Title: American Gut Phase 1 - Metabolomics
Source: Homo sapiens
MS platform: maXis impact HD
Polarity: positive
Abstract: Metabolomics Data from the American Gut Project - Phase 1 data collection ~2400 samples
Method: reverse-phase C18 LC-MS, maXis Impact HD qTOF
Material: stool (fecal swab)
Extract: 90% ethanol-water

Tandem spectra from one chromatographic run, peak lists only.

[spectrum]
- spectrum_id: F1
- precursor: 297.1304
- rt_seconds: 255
	95.0860 17
	99.0804 4
	119.0840 4
	121.0676 4
	123.1142 6
	145.0992 5
	157.0983 5
	165.7913 6
	175.1491 5
	184.0772 6
	237.1035 5
	255.1096 4
	255.8681 3
	259.1216 4
	280.1453 4
	295.1439 5
	297.1313 100

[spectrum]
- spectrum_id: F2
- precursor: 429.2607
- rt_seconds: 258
	133.0871 10
	145.0338 5
	151.1161 4
	173.1133 5
	175.1460 5
	187.1486 5
	199.1344 7
	208.1200 6
	219.1336 4
	227.1750 5
	233.1506 5
	265.0872 7
	269.1430 4
	279.1438 4
	300.0954 5
	327.2307 7
	330.0407 6
	334.2214 4
	347.2580 5
	376.1881 6
	388.1166 5
	395.2634 5
	403.4554 11
	426.2517 7
	427.1948 8
	427.2331 8
	427.2589 7
	429.2639 100

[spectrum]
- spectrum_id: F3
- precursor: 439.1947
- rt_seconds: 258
	86.0954 7
	109.0963 10
	125.0331 9
	133.0864 12
	137.0999 6
	160.0826 7
	171.1191 7
	175.1080 7
	175.1314 8
	177.1281 9
	179.1413 7
	199.1318 11
	215.1358 7
	224.1115 7
	249.2005 8
	281.1486 7
	284.1172 10
	287.2068 7
	291.0242 7
	294.0967 10
	319.1426 11
	375.6920 8
	377.1620 12
	379.1720 34
	387.2502 7
	401.2342 7
	437.2056 10
	439.1963 100

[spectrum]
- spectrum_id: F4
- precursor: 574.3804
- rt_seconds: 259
	104.0689 7
	109.1040 9
	113.0972 7
	123.0439 8
	133.0876 30
	142.9156 7
	143.1049 100
	144.1067 11
	151.1132 7
	182.9306 9
	188.1035 7
	195.1217 8
	197.0914 7
	197.8573 8
	199.7769 6
	221.1385 7
	357.2767 8
	386.1014 7
	404.7548 9
	409.8782 7
	445.2264 9
	451.2252 7
	470.5686 10
	481.2504 11
	551.1013 8
	557.3505 33
	572.3203 9
	574.3845 87

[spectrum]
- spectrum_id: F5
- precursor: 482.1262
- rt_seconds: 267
	115.1053 9
	117.0770 8
	117.0930 20
	131.0786 8
	137.1329 7
	139.1186 8
	142.0682 11
	175.1276 7
	176.0185 10
	190.0333 12
	197.9661 8
	201.1716 8
	216.1352 7
	220.0561 8
	225.1609 7
	257.1537 7
	263.1963 8
	295.0592 100
	295.2299 7
	296.0645 21
	297.0473 16
	357.1923 8
	386.2434 9
	405.7625 10
	461.1208 8
	479.2546 7
	480.3232 8
	482.1216 35

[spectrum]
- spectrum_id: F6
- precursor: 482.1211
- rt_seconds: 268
	85.0634 6
	89.0572 10
	135.0045 10
	137.0576 8
	142.0346 7
	167.1821 6
	169.0511 8
	176.0182 8
	180.1196 6
	188.1060 8
	190.0323 37
	191.0346 9
	195.0838 8
	207.0611 6
	233.0810 6
	277.0387 6
	294.9486 6
	295.0580 100
	296.0571 14
	297.0523 12
	320.2047 6
	348.0962 7
	372.8748 6
	377.1590 6
	390.2919 6
	479.2466 15
	480.3480 6
	482.1229 34

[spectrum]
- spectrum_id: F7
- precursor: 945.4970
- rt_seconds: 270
	85.0507 7
	119.0852 8
	136.0830 7
	153.0922 7
	154.0540 6
	199.0497 7
	215.1825 8
	221.1526 6
	263.1974 6
	339.2747 17
	357.2088 7
	357.2774 100
	358.2766 33
	359.2831 11
	375.2907 36
	376.2898 6
	397.2730 15
	429.1196 8
	453.1869 7
	469.4255 8
	471.2726 6
	473.2566 9
	749.5793 7
	810.3134 8
	816.9609 7
	848.5604 7
	866.5695 7
	943.3639 10

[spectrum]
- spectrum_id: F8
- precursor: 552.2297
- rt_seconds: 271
	159.0818 13
	171.1167 8
	171.1475 7
	183.1340 7
	209.1296 7
	229.1489 11
	254.1483 12
	329.2094 8
	395.2289 17
	413.1924 8
	413.2342 53
	414.2483 8
	415.2353 9
	429.1356 14
	431.2491 17
	432.2480 10
	469.0089 8
	493.1919 21
	500.3296 8
	511.2058 15
	512.2216 9
	515.2023 8
	529.2123 100
	530.2175 15
	531.2195 8
	547.2230 38
	549.4392 9
	550.3881 18

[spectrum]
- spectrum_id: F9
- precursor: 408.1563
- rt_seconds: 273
	137.0959 2
	158.8601 2
	177.0555 2
	178.0642 3
	180.0802 5
	188.0533 2
	192.0344 3
	204.0688 4
	205.0800 11
	206.0835 18
	207.0913 5
	216.0682 3
	227.1823 2
	232.0645 3
	234.0786 4
	235.0861 5
	263.0820 48
	264.0851 11
	272.0803 2
	281.0923 28
	282.0938 4
	291.0743 9
	308.9427 3
	309.0862 30
	310.1048 5
	347.2310 2
	362.1522 6
	408.1574 100

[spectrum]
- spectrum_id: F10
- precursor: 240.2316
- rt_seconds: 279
	85.1021 10
	93.0710 5
	99.0438 9
	121.1040 9
	129.0493 9
	133.0815 7
	157.9897 7
	161.1337 11
	165.1664 8
	173.0678 7
	178.9902 9
	182.1504 6
	187.2368 9
	215.0623 9
	240.2343 100

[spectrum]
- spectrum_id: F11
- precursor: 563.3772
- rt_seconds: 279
	83.0448 2
	86.0561 3
	124.0758 6
	146.0960 3
	163.9528 3
	183.1184 2
	213.1100 2
	226.1617 2
	239.1683 2
	275.0850 3
	290.2043 2
	320.0993 2
	336.1500 2
	362.1877 3
	373.2675 3
	467.6526 2
	492.5932 5
	503.2826 3
	513.3586 2
	519.2712 2
	530.6285 4
	544.3400 3
	559.9703 2
	560.4974 2
	561.0108 2
	561.3188 4
	561.3619 3
	563.3792 100

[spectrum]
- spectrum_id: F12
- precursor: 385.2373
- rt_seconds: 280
	97.1003 11
	101.0598 7
	121.1029 14
	141.9569 7
	145.0985 6
	146.1055 6
	161.0962 21
	162.1001 6
	164.1137 11
	171.0857 6
	173.0959 15
	175.1103 9
	194.1081 7
	213.1317 15
	231.1404 11
	243.1368 7
	287.1844 6
	290.2591 7
	331.2109 8
	351.0189 6
	355.1898 7
	365.3139 9
	366.3375 10
	367.2303 16
	368.2311 10
	383.1937 14
	383.3335 7
	385.2401 100

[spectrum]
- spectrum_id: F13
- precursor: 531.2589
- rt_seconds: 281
	87.1057 12
	133.0888 17
	135.1153 8
	155.9938 8
	167.1080 8
	170.1455 8
	194.9834 9
	213.9599 8
	252.0882 9
	259.1273 7
	271.1857 11
	295.1671 9
	311.1183 10
	328.2379 8
	381.1256 8
	382.1432 11
	407.2200 10
	415.2727 8
	443.2684 9
	503.1866 7
	511.1649 10
	515.1974 8
	519.8527 9
	528.2579 12
	528.3137 22
	529.1165 8
	529.3542 11
	531.2576 100

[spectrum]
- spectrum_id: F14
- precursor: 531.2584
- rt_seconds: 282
	102.0680 8
	117.9558 8
	125.0941 7
	131.0848 6
	156.0679 6
	171.1340 7
	185.1403 9
	190.0475 8
	191.1443 8
	199.1495 8
	231.0721 6
	231.0975 6
	284.1758 6
	305.0529 7
	340.2658 6
	359.0910 6
	372.9449 6
	375.2035 6
	395.7314 8
	429.2490 6
	432.2396 6
	439.2321 6
	489.1921 8
	503.2739 6
	518.3146 6
	528.7536 8
	529.2768 13
	531.2632 100

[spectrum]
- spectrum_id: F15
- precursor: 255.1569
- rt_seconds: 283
	78.9436 4
	133.0332 5
	135.0574 5
	149.0610 6
	159.1138 5
	181.8962 6
	197.0211 4
	207.9079 3
	214.9880 10
	219.1338 5
	220.8772 5
	236.1335 7
	237.1513 4
	240.8669 4
	245.8974 3
	246.1288 6
	246.1805 5
	255.1591 100

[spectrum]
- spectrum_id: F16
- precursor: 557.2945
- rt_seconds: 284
	89.0567 8
	117.0940 6
	143.0740 5
	152.0563 5
	175.1318 6
	202.0619 6
	215.1368 5
	229.0812 5
	239.0479 5
	247.1646 5
	291.2059 7
	314.8542 6
	325.2090 6
	355.2534 6
	359.1506 6
	369.2016 5
	409.2510 5
	432.2252 5
	454.3697 6
	461.2300 8
	467.0019 5
	467.3184 5
	495.2862 7
	541.4337 5
	554.3537 6
	555.2006 5
	555.3141 8
	557.2944 100

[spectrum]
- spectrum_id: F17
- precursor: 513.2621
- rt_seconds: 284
	89.0563 10
	129.0539 9
	137.0830 9
	143.0860 15
	145.1216 9
	177.1288 13
	203.0149 9
	228.1202 9
	271.2537 9
	295.2493 13
	307.2386 10
	346.2218 9
	353.1865 10
	357.1975 10
	421.3063 9
	425.1999 16
	426.2048 11
	443.2039 17
	461.2197 75
	462.2228 32
	482.2823 10
	487.0634 9
	489.2154 19
	490.2156 12
	510.2488 11
	511.2848 14
	511.3245 11
	513.2651 100

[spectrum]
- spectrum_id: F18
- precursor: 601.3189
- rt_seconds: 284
	95.0835 9
	118.0818 8
	137.0971 7
	147.1151 7
	155.0394 6
	172.1071 7
	174.1359 7
	199.1310 6
	216.1228 8
	217.1353 8
	222.1381 7
	247.0793 6
	305.1599 10
	371.0861 6
	383.1342 8
	437.2365 8
	444.2035 6
	449.2583 9
	452.2186 7
	452.3127 9
	513.0302 7
	580.3556 6
	580.3983 6
	582.3389 6
	584.3325 7
	599.2653 36
	599.3291 12
	601.3209 100

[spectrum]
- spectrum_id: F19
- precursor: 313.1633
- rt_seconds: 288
	142.9346 4
	149.0199 5
	151.1162 7
	166.1469 8
	171.0087 17
	182.9173 5
	237.1289 5
	239.1490 6
	253.1816 5
	255.0830 5
	275.9549 9
	290.1533 7
	293.2030 8
	294.1380 4
	295.1777 5
	311.1602 7
	311.1978 5
	313.1611 100

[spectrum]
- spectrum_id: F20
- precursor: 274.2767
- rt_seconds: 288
	89.0550 10
	117.9980 7
	142.0836 6
	157.0785 5
	171.1378 28
	172.1413 9
	196.1183 8
	196.9674 10
	233.1590 9
	239.1334 5
	255.9620 5
	270.9287 6
	274.2750 100

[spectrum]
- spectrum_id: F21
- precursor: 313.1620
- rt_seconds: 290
	109.1021 6
	111.0404 4
	119.0459 4
	155.9720 5
	171.0098 6
	199.1502 5
	209.1148 7
	210.1208 10
	210.1462 4
	216.1522 4
	217.1325 6
	237.1111 7
	250.1033 7
	255.1245 6
	310.0242 7
	313.1619 100

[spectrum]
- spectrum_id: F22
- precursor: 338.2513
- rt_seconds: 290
	119.0863 7
	162.0042 5
	171.1379 100
	172.1426 22
	195.1267 5
	225.0609 5
	270.9125 9
	279.1694 9
	304.0313 5
	310.8899 7
	319.1273 5

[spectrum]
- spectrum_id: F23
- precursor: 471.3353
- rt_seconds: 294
	89.0592 2
	133.0871 5
	171.1380 100
	172.1415 10
	453.3068 14
	454.3071 5
	469.2061 2
	471.3315 3

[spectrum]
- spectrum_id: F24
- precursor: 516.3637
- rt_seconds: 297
	89.0586 3
	133.0859 5
	171.1383 100
	172.1406 11
	177.1121 2
	497.3334 22
	498.3354 5
	514.3600 18

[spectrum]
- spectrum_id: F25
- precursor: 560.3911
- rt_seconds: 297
	89.0589 6
	133.0852 5
	171.1381 100
	172.1415 11
	177.1127 2
	541.3578 17
	542.3599 4
	558.3850 30
	560.3903 2

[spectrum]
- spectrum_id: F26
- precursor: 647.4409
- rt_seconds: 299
	89.0593 5
	133.0873 6
	171.1383 100
	172.1419 15
	177.1121 3
	507.2776 2
	629.4136 9
	630.4186 2
	647.4402 17

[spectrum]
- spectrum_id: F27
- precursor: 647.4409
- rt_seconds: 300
	89.0598 7
	133.0869 7
	171.1382 100
	172.1428 9
	177.1094 3
	507.2795 4
	629.4128 6
	630.4205 2
	631.4151 3
	647.4438 14

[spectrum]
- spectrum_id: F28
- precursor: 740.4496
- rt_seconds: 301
	171.1376 2
	595.3265 4
	596.3350 2
	740.4504 100

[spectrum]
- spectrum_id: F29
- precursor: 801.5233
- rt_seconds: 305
	309.2577 4
	355.2650 3
	373.2706 6
	391.2832 10
	392.2930 2
	408.3130 5
	411.2502 100
	412.2537 25
	413.2668 73
	414.2697 21
	415.2675 2
	429.2621 2
	431.2741 4
	799.5082 2
	801.5281 7

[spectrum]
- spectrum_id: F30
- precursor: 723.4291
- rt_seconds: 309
	103.0777 3
	124.0835 3
	159.1199 2
	286.1428 2
	303.1064 2
	333.0987 2
	355.2698 3
	367.1916 2
	372.2725 2
	373.2703 7
	405.1592 3
	408.3094 2
	411.1640 2
	411.2490 100
	412.2573 19
	413.2679 13
	414.2718 5
	423.1999 3
	429.2715 2
	437.2000 2
	444.1427 2
	538.7950 2
	557.3323 2
	628.2979 2
	667.2800 3
	675.8763 3
	698.2908 2
	721.4260 4
